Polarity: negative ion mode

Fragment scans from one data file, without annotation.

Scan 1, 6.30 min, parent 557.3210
61.925; 28 | 61.988; 999 | 480.310; 45 | 557.321; 588

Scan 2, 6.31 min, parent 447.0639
447.064; 999

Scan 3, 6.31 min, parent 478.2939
478.294; 999

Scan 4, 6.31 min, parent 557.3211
61.988; 999 | 202.079; 80 | 480.309; 42 | 557.321; 481

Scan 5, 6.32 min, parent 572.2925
571.289; 999 | 572.293; 269

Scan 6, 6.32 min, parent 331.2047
331.205; 999

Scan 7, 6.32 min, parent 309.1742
309.174; 999

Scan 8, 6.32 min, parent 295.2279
295.228; 999

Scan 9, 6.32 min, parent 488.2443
175.027; 999 | 176.035; 534 | 202.079; 61 | 419.174; 846 | 488.244; 953

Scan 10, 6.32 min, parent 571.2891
571.289; 999

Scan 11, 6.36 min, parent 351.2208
350.218; 163 | 351.221; 999

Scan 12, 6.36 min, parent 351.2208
94.981; 90 | 202.079; 53 | 351.221; 999

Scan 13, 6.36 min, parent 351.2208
94.981; 92 | 202.079; 30 | 351.221; 999

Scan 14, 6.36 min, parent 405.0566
405.057; 999

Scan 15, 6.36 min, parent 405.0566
126.905; 514 | 202.079; 45 | 361.067; 189 | 405.058; 999

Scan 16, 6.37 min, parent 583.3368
61.988; 999 | 583.336; 642

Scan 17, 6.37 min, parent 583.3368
61.988; 999 | 202.079; 79 | 583.336; 551

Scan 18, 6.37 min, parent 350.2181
287.223; 999 | 288.226; 169 | 350.218; 396

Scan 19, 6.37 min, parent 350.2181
61.988; 999 | 202.079; 228 | 287.223; 290

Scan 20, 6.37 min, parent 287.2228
287.223; 999

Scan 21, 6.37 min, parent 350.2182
61.988; 999 | 202.079; 168 | 287.223; 299

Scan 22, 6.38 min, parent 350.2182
61.988; 999

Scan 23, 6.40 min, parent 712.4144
88.988; 999 | 202.079; 66 | 622.419; 185 | 712.404; 170

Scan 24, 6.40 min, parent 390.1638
389.160; 999 | 390.164; 224

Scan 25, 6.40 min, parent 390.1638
202.079; 64 | 207.139; 56 | 208.142; 76 | 219.139; 32 | 220.142; 57 | 251.129; 182 | 252.132; 351 | 263.129; 98 | 264.132; 206 | 390.164; 999

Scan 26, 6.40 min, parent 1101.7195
1101.720; 999

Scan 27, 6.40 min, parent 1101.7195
196.038; 49 | 281.248; 508 | 478.293; 999 | 479.297; 51 | 1101.718; 255

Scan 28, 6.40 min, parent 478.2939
478.294; 999

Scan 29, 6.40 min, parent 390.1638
202.079; 87 | 207.139; 53 | 208.142; 81 | 219.139; 31 | 220.142; 49 | 251.129; 186 | 252.132; 317 | 263.129; 96 | 264.132; 207 | 390.163; 999

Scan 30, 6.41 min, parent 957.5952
957.595; 999

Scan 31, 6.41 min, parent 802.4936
802.494; 999

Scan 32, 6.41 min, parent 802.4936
202.079; 78 | 255.233; 228 | 279.233; 606 | 296.198; 43 | 297.219; 27 | 397.245; 128 | 480.307; 23 | 695.471; 804 | 696.474; 68 | 739.498; 339 | 740.501; 27 | 742.539; 999 | 743.542; 68

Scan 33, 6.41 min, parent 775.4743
775.474; 999

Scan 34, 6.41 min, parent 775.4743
143.046; 38 | 202.079; 33 | 235.181; 26 | 270.219; 27 | 296.198; 80 | 297.219; 44 | 353.260; 29 | 397.245; 199 | 695.472; 999 | 696.474; 94 | 739.498; 281 | 775.474; 335

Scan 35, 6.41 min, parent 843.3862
843.386; 999

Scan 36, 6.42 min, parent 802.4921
126.020; 41 | 202.079; 78 | 270.218; 58 | 296.198; 45 | 397.245; 68 | 695.471; 999 | 696.474; 96

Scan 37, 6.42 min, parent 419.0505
419.051; 999

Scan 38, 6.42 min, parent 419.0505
225.007; 120 | 357.014; 465 | 373.045; 999

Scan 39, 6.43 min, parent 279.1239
279.124; 999

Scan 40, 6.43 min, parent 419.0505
357.013; 463 | 373.045; 999
